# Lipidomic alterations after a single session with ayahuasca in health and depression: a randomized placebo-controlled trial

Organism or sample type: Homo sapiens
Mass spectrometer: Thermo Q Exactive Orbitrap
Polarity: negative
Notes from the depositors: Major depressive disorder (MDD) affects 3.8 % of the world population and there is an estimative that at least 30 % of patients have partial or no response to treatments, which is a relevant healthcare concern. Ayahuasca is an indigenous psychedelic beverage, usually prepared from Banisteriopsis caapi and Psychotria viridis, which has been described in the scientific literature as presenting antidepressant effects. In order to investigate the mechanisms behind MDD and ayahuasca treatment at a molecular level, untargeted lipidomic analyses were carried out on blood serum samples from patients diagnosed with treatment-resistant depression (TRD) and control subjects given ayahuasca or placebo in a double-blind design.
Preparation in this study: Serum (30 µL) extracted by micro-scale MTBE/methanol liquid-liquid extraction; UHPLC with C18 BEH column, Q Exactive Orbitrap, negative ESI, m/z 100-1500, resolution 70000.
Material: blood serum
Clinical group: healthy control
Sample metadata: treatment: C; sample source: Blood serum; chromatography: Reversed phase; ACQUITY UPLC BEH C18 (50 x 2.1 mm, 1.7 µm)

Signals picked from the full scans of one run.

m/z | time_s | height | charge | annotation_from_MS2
196.9961 | 44 | 1.5e6 | - |
211.9311 | 44 | 1.2e6 | - |
280.9739 | 44 | 1.2e6 | - |
126.9050 | 44 | 1.0e6 | - |
134.8653 | 44 | 1.0e6 | - |
212.9282 | 44 | 8.7e5 | - |
252.9786 | 44 | 7.8e5 | - |
169.8339 | 44 | 7.0e5 | - |
195.9997 | 44 | 6.1e5 | - |
167.8366 | 44 | 5.5e5 | - |
134.8947 | 45 | 6.0e6 | - |
139.0070 | 45 | 4.6e6 | 1 | C3H7O4S-
188.9863 | 45 | 2.9e6 | 1 | C6H5O5S-
187.0070 | 45 | 2.9e6 | 1 | C7H7O4S-
441.2627 | 45 | 2.2e6 | 1 |
353.0137 | 45 | 2.0e6 | 1 |
136.8916 | 45 | 1.8e6 | - |
172.9913 | 45 | 1.6e6 | - |
154.9187 | 45 | 1.4e6 | - |
130.9572 | 45 | 8.0e5 | - |
234.8592 | 45 | 6.3e5 | - |
135.8947 | 45 | 6.1e5 | - |
167.0209 | 46 | 2.3e7 | 1 |
245.0487 | 46 | 2.7e6 | 1 |
307.0823 | 46 | 6.8e5 | - |
199.0070 | 46 | 6.3e5 | - |
116.9725 | 46 | 2.1e6 | - |
367.1583 | 46 | 1.5e6 | 1 |
128.0353 | 46 | 1.3e6 | - | C5H6NO3-
286.9119 | 47 | 1.4e7 | - |
232.9245 | 47 | 9.9e6 | - |
288.9090 | 47 | 6.4e6 | - |
364.8890 | 47 | 3.2e6 | 1 |
287.9114 | 47 | 2.0e6 | - |
268.9014 | 47 | 1.2e6 | - |
289.9084 | 47 | 8.9e5 | - |
334.8963 | 47 | 6.9e5 | - |
369.1739 | 47 | 6.3e5 | 1 |
118.9695 | 47 | 5.7e5 | - |
313.9309 | 48 | 2.3e6 | - |
346.8785 | 48 | 1.4e6 | - |
391.9082 | 48 | 1.1e6 | - |
370.8686 | 48 | 1.1e6 | - |
328.9588 | 48 | 9.3e5 | - |
442.8664 | 48 | 8.5e5 | - |
200.9451 | 48 | 7.4e5 | - |
348.8755 | 48 | 5.6e5 | - |
366.9004 | 48 | 7.1e5 | 1 |
121.9440 | 48 | 7.1e5 | - |
127.0013 | 49 | 2.0e6 | 1 |
387.0260 | 51 | 5.6e5 | - |
293.1759 | 53 | 4.9e6 | 1 |
305.0232 | 53 | 1.9e6 | - |
269.0880 | 56 | 5.3e5 | - | C9H17O9-
215.0327 | 57 | 1.9e7 | 1 |
179.0560 | 57 | 5.3e6 | 1 |
242.0516 | 57 | 4.4e6 | 1 |
113.0245 | 57 | 6.4e5 | - |
239.0771 | 57 | 6.3e5 | - |
119.0350 | 57 | 6.1e5 | - |
142.0201 | 57 | 3.0e6 | 1 |
161.0455 | 57 | 8.3e5 | - |
124.0074 | 58 | 6.8e5 | - |
297.1528 | 59 | 5.8e5 | 1 |
435.2023 | 62 | 7.8e6 | 1 | C23H31O8-
411.1578 | 62 | 1.6e6 | 1 |
438.1768 | 62 | 1.1e6 | 1 |
180.0666 | 62 | 8.3e5 | - |
297.1343 | 62 | 8.2e5 | 1 | C15H21O6-
477.2128 | 65 | 2.1e6 | 1 |
311.1686 | 65 | 1.4e6 | 1 |
203.0826 | 66 | 1.3e6 | 1 |
314.9282 | 66 | 1.2e6 | - |
130.0873 | 69 | 2.6e6 | 1 |
164.0716 | 69 | 1.2e6 | 1 | C9H10NO2-
116.0717 | 69 | 6.0e5 | - | C5H10NO2-
325.1841 | 72 | 1.4e6 | 1 |
127.0012 | 73 | 1.7e6 | - |
145.0618 | 73 | 1.3e6 | - | C5H9N2O3-
179.0712 | 74 | 6.4e5 | 1 |
445.1866 | 74 | 7.2e5 | 1 |
339.1996 | 82 | 8.7e5 | 1 |
156.9907 | 83 | 4.7e6 | 1 |
473.2177 | 84 | 2.1e6 | 1 |
445.1994 | 92 | 1.3e6 | 1 |
448.1741 | 93 | 2.2e6 | 1 |
421.1552 | 93 | 1.2e6 | 1 |
233.1033 | 94 | 1.5e6 | - |
293.1246 | 94 | 5.4e5 | - |
169.9287 | 98 | 1.2e6 | - |
468.2814 | 106 | 9.3e5 | - |
209.9689 | 106 | 5.9e5 | - |
310.9020 | 107 | 1.8e6 | - |
292.8915 | 107 | 1.6e6 | - |
167.9316 | 108 | 3.7e6 | - |
391.9081 | 110 | 6.9e5 | - |
127.0012 | 112 | 5.2e6 | - |
116.9725 | 114 | 7.9e5 | - |
141.0169 | 114 | 2.2e8 | 1 |
305.0229 | 114 | 2.5e7 | 1 |
223.0199 | 114 | 2.0e7 | 1 |
387.0260 | 114 | 1.5e7 | 1 |
127.0012 | 114 | 6.5e6 | 1 |
469.0289 | 114 | 4.9e6 | 1 |
254.9610 | 114 | 2.8e6 | - |
551.0321 | 114 | 1.9e6 | 1 |
291.0074 | 114 | 1.6e6 | 1 |
358.9459 | 114 | 1.5e6 | 1 |
373.0102 | 114 | 1.4e6 | 1 |
336.9640 | 114 | 1.2e6 | 1 |
143.9912 | 114 | 1.0e6 | - |
440.9491 | 114 | 9.9e5 | - |
209.0042 | 114 | 9.1e5 | - |
418.9128 | 114 | 8.7e5 | 1 |
345.0153 | 114 | 7.4e5 | - |
455.0135 | 114 | 7.2e5 | - |
381.0089 | 114 | 7.0e5 | - |
276.9429 | 114 | 7.0e5 | - |
320.9969 | 114 | 6.4e5 | - |
402.9998 | 114 | 6.3e5 | - |
522.9520 | 114 | 5.8e5 | 1 |
633.0354 | 114 | 5.7e5 | 1 |
396.9306 | 115 | 9.6e5 | - |
418.9670 | 115 | 8.8e5 | 1 |
146.9659 | 119 | 2.6e7 | - |
277.2172 | 124 | 8.3e5 | 1 |
227.2016 | 130 | 4.2e6 | 1 | C14H27O2-
327.2328 | 133 | 6.8e5 | 1 |
253.2173 | 146 | 2.3e6 | 1 |
233.9241 | 154 | 9.0e5 | - |
374.8944 | 156 | 7.1e5 | - |
303.2329 | 157 | 2.9e6 | 1 |
292.9459 | 164 | 6.2e5 | - |
205.1597 | 165 | 9.5e5 | 1 |
310.9020 | 171 | 2.0e6 | - |
279.2329 | 175 | 1.5e7 | 1 |
361.2359 | 175 | 6.0e5 | 1 |
375.2206 | 176 | 5.7e5 | 1 |
292.8915 | 178 | 2.0e6 | - |
370.8686 | 179 | 8.9e5 | - |
232.9245 | 182 | 6.3e6 | - |
234.9214 | 185 | 6.7e5 | - |
361.1871 | 190 | 5.2e6 | 1 |
301.1659 | 190 | 5.1e6 | 1 |
355.9777 | 192 | 5.7e5 | - |
209.9690 | 197 | 6.1e5 | - |
456.9952 | 204 | 7.9e5 | - |
238.9895 | 206 | 6.9e5 | - |
236.9921 | 207 | 4.0e6 | - |
201.0255 | 207 | 2.5e7 | 1 |
254.9486 | 207 | 2.0e6 | - |
391.9081 | 207 | 1.2e6 | - |
237.9924 | 208 | 5.6e5 | 1 |
300.0094 | 208 | 5.3e5 | - |
374.9920 | 209 | 2.9e6 | - |
359.0146 | 209 | 2.1e6 | 1 |
187.0098 | 209 | 1.0e6 | - |
283.0286 | 210 | 2.2e6 | - |
270.9261 | 210 | 6.2e5 | - |
219.0069 | 211 | 8.2e5 | - |
210.9317 | 214 | 8.6e5 | - |
313.9309 | 217 | 2.9e6 | - |
235.9535 | 219 | 1.3e6 | - |
288.9090 | 221 | 1.1e6 | - |
286.9120 | 223 | 2.4e6 | - |
364.8890 | 223 | 7.6e5 | - |
361.2595 | 229 | 8.9e5 | 1 | C19H37O6-
208.9346 | 230 | 2.3e6 | - |
255.2329 | 234 | 3.0e7 | 1 |
351.2207 | 234 | 1.1e6 | 1 |
337.2360 | 234 | 1.0e6 | 1 |
281.2486 | 263 | 2.7e7 | 1 |
363.2517 | 263 | 1.1e6 | 1 |
377.2364 | 263 | 1.0e6 | 1 |
154.9473 | 275 | 4.5e6 | - |
169.9288 | 284 | 1.5e6 | - |
269.2487 | 292 | 1.4e6 | 1 |
167.9317 | 300 | 4.7e6 | - |
375.1847 | 311 | 1.1e6 | 1 |
602.3463 | 312 | 5.8e5 | 1 |
695.3119 | 313 | 6.3e6 | 1 |
389.2909 | 313 | 3.8e6 | 1 |
112.9856 | 325 | 1.5e6 | - |
389.2910 | 327 | 1.1e8 | 1 |
365.2462 | 327 | 1.3e7 | 1 |
375.2752 | 327 | 2.4e6 | 1 |
112.9856 | 327 | 1.6e6 | - |
380.0325 | 327 | 6.7e5 | 1 |
441.2629 | 328 | 1.0e7 | 1 |
489.2476 | 328 | 9.9e5 | 1 |
353.0136 | 328 | 7.7e5 | 1 |
519.2789 | 329 | 1.3e6 | 1 |
158.9754 | 329 | 1.3e6 | - |
540.3212 | 329 | 7.1e5 | 1 |
578.3461 | 337 | 2.4e6 | 1 |
169.9287 | 338 | 1.4e6 | - |
379.2520 | 347 | 1.3e6 | 1 |
283.2642 | 347 | 3.3e7 | 1 |
365.2670 | 347 | 1.2e6 | 1 |
167.9317 | 356 | 4.3e6 | - |
554.3461 | 385 | 9.7e5 | 1 |
391.9081 | 386 | 5.9e5 | - |
209.9690 | 394 | 5.7e5 | - |
554.3461 | 423 | 7.2e6 | 1 |
417.3222 | 427 | 2.6e6 | 1 | C23H45O6-
580.3619 | 436 | 1.5e6 | 1 |
417.3221 | 449 | 7.0e7 | 1 |
393.2778 | 449 | 8.1e6 | 1 |
442.2653 | 449 | 2.3e6 | - |
403.3064 | 449 | 1.9e6 | 1 |
519.2788 | 449 | 1.2e6 | 1 |
443.2594 | 450 | 3.0e6 | 1 |
547.2612 | 478 | 1.0e6 | - |
546.2589 | 481 | 2.8e6 | - |
311.2954 | 485 | 7.4e5 | 1 |
519.2399 | 486 | 1.9e6 | 1 |
761.5813 | 486 | 2.0e6 | - |
845.6114 | 488 | 7.9e5 | - |
842.5919 | 488 | 7.6e5 | - |
686.5689 | 489 | 9.3e5 | - |
659.5501 | 489 | 6.9e5 | 1 |
471.2812 | 490 | 8.2e5 | - |
844.6079 | 493 | 1.5e6 | - | PC 36:2, C44H84NO8P [M+CH3COO]-
762.5850 | 494 | 1.0e6 | 1 |
279.2329 | 494 | 7.9e5 | - |
465.4304 | 500 | 6.0e5 | 1 |
479.2243 | 506 | 7.8e5 | - |
443.2472 | 507 | 4.6e6 | 1 |
503.2132 | 507 | 8.8e5 | 1 |
506.2432 | 507 | 6.7e5 | 1 |
437.2765 | 507 | 6.5e5 | - |
115.9207 | 509 | 1.2e6 | - |
465.0424 | 514 | 6.2e5 | - |
466.2818 | 514 | 5.3e5 | - |
662.5282 | 514 | 8.1e5 | 1 |
459.3280 | 515 | 7.7e5 | - |
390.3125 | 517 | 3.0e6 | - |
445.3535 | 520 | 2.5e6 | 1 |
683.5942 | 520 | 1.4e6 | 1 |
454.2918 | 520 | 5.4e5 | - |
375.2935 | 522 | 6.0e5 | - |
389.3093 | 523 | 1.2e7 | - |
661.5259 | 523 | 1.6e6 | - |
445.2576 | 523 | 7.1e5 | 1 |
515.2812 | 523 | 5.9e5 | 1 |
468.2817 | 524 | 5.1e7 | 1 |
406.2890 | 524 | 2.6e6 | - |
689.5579 | 524 | 2.4e6 | - |
479.3224 | 524 | 1.5e6 | 1 |
496.3127 | 524 | 1.0e6 | - |
547.3130 | 524 | 9.1e5 | 1 |
465.3516 | 524 | 9.0e5 | - |
531.2851 | 524 | 7.2e5 | - |
602.3100 | 524 | 5.6e5 | - |
441.2631 | 525 | 3.7e7 | 1 |
618.2987 | 525 | 7.1e6 | 1 |
591.2797 | 525 | 7.0e6 | 1 |
519.2789 | 525 | 5.8e6 | 1 |
396.3481 | 525 | 2.0e6 | 1 |
639.2643 | 525 | 1.4e6 | 1 |
372.3040 | 525 | 9.4e5 | 1 |
465.5806 | 525 | 5.6e5 | - |
489.2473 | 525 | 2.9e6 | 1 |
465.2730 | 526 | 2.2e6 | - |
465.2798 | 526 | 1.9e6 | 1 |
539.3250 | 526 | 9.8e5 | - |
465.2630 | 527 | 8.0e5 | 1 |
697.3265 | 527 | 6.0e5 | - |
885.5504 | 527 | 5.2e6 | 1 |
517.2659 | 528 | 9.0e5 | 1 |
585.3312 | 528 | 6.9e5 | - |
580.3390 | 528 | 6.1e5 | 1 |
604.2523 | 528 | 5.3e5 | - |
365.2664 | 529 | 9.0e5 | 1 |
405.2861 | 530 | 9.4e6 | - |
453.2884 | 530 | 1.5e6 | - |
467.3060 | 531 | 2.2e7 | - |
543.2847 | 531 | 3.8e6 | - |
861.5505 | 531 | 1.8e6 | 1 | PI 36:2, C45H83O13P [M-H]-
483.2635 | 531 | 1.4e6 | - |
690.5607 | 531 | 1.2e6 | - |
407.2825 | 531 | 6.9e5 | - |
854.5927 | 531 | 6.8e5 | - |
465.5822 | 532 | 5.5e5 | - |
494.3415 | 535 | 2.0e6 | - |
507.4778 | 537 | 7.1e5 | 1 |
543.2294 | 538 | 1.1e6 | - |
469.3113 | 539 | 8.1e5 | - |
693.2472 | 539 | 6.4e5 | - |
465.3074 | 540 | 3.3e8 | 1 | C23H45O9-
451.2920 | 540 | 2.0e7 | 1 |
544.2864 | 540 | 1.3e6 | - |
603.2510 | 540 | 9.7e5 | - |
618.3243 | 540 | 8.2e5 | - |
466.2749 | 540 | 7.6e5 | - |
887.5655 | 540 | 8.3e5 | 1 |
465.0391 | 540 | 6.2e5 | - |
509.3594 | 541 | 8.0e5 | - |
564.3440 | 542 | 3.9e6 | 1 |
601.3086 | 543 | 1.1e6 | - |
466.3443 | 543 | 6.6e5 | - |
465.5743 | 543 | 6.2e5 | 1 |
615.3240 | 545 | 1.3e7 | - |
617.3230 | 545 | 2.5e6 | - |
853.5897 | 545 | 8.7e5 | - |
787.5973 | 547 | 5.6e5 | - |
493.3385 | 548 | 6.2e6 | - |
582.3771 | 548 | 5.7e5 | - |
616.3259 | 548 | 5.7e6 | - |
555.3029 | 548 | 2.9e6 | 1 |
465.0403 | 548 | 5.3e5 | 1 |
339.3266 | 552 | 5.7e5 | 1 |
864.5763 | 555 | 3.6e6 | 1 | PC 38:6, C46H80NO8P [M+CH3COO]-
639.5681 | 558 | 5.4e5 | 1 |
137.0275 | 567 | 5.4e5 | - |
167.9317 | 578 | 1.6e6 | - |
146.9659 | 583 | 1.1e7 | - |
670.5744 | 599 | 1.8e6 | 1 |
667.5998 | 600 | 4.2e6 | 1 |
582.3777 | 600 | 2.9e6 | 1 | LPC 18:0, C26H54NO7P [M+CH3COO]-
643.5550 | 600 | 1.0e6 | 1 |
853.5901 | 601 | 6.3e5 | - |
840.5764 | 602 | 6.7e6 | 1 |
484.3128 | 604 | 5.5e5 | - |
549.5253 | 605 | 6.3e5 | - |
585.3301 | 606 | 6.2e5 | 1 |
669.2962 | 608 | 2.1e6 | 1 |
639.2648 | 608 | 9.4e5 | 1 |
765.2871 | 608 | 6.7e5 | 1 |
317.0369 | 608 | 1.9e6 | - |
801.2640 | 608 | 1.1e6 | 1 |
485.3064 | 608 | 5.9e5 | 1 |
507.3542 | 609 | 2.1e7 | 1 | C26H51O9-
353.0136 | 610 | 8.0e5 | - |
510.3290 | 611 | 2.4e6 | 1 |
483.3099 | 611 | 1.6e6 | - |
447.3336 | 611 | 5.9e5 | 1 |
922.5794 | 612 | 5.8e5 | - |
367.3581 | 614 | 7.7e5 | 1 |
453.2888 | 616 | 6.7e5 | - |
377.0581 | 618 | 8.0e5 | - |
537.3043 | 618 | 5.7e5 | - |
228.0404 | 619 | 6.6e5 | - |
997.8291 | 623 | 1.2e6 | 1 |
270.9261 | 623 | 1.1e6 | - |
286.9121 | 623 | 1.2e6 | - |
643.3554 | 623 | 5.7e5 | 1 |
174.9547 | 624 | 5.9e5 | - |
423.4209 | 624 | 5.7e5 | - |
965.8509 | 625 | 2.0e6 | 1 |
254.9487 | 625 | 1.8e6 | - |
173.9574 | 625 | 9.9e5 | - |
968.8235 | 625 | 6.7e5 | 1 |
232.9246 | 626 | 6.5e6 | - |
352.9291 | 626 | 2.4e6 | - |
310.9021 | 626 | 2.1e6 | - |
591.5723 | 626 | 1.2e6 | - |
233.9242 | 626 | 9.9e5 | - |
234.9215 | 626 | 7.4e5 | - |
941.8069 | 626 | 7.3e5 | 1 |
543.2298 | 626 | 6.3e5 | 1 |
768.3159 | 626 | 5.8e5 | - |
187.0098 | 627 | 6.1e5 | - |
202.9875 | 628 | 4.6e6 | 1 |
742.2986 | 628 | 7.3e5 | - |
743.2950 | 628 | 7.0e5 | - |
525.3297 | 628 | 1.2e6 | - |
210.9317 | 628 | 9.6e5 | - |
615.2706 | 628 | 9.5e5 | 1 |
597.3497 | 628 | 8.5e5 | 1 |
561.2874 | 628 | 6.4e5 | 1 |
635.3250 | 628 | 6.3e5 | - |
360.9768 | 628 | 5.3e5 | - |
519.2791 | 629 | 3.1e6 | - |
374.8945 | 629 | 1.6e6 | 1 |
673.3484 | 629 | 8.7e5 | - |
513.3024 | 630 | 1.3e7 | 1 |
172.9579 | 630 | 8.5e6 | - |
154.9474 | 630 | 4.8e6 | - |
591.3181 | 630 | 3.3e6 | 1 |
452.2950 | 630 | 2.5e6 | - |
519.2402 | 630 | 1.8e6 | - |
741.2976 | 630 | 1.1e6 | - |
406.2890 | 630 | 9.3e5 | - |
687.3097 | 630 | 8.9e5 | - |
412.8955 | 630 | 8.5e5 | - |
689.5576 | 630 | 6.1e5 | - |
544.2867 | 630 | 5.9e5 | - |
537.3470 | 630 | 1.3e8 | 1 |
441.2631 | 630 | 2.0e7 | 1 |
540.3216 | 630 | 1.9e7 | 1 |
523.3312 | 630 | 9.6e6 | 1 |
477.3255 | 630 | 3.8e6 | 1 |
292.8916 | 630 | 2.5e6 | - |
657.3713 | 630 | 2.4e6 | 1 |
390.3126 | 630 | 1.6e6 | - |
633.3270 | 630 | 1.1e6 | 1 |
660.3460 | 630 | 1.1e6 | - |
675.2913 | 630 | 7.7e5 | - |
292.9460 | 630 | 6.9e5 | - |
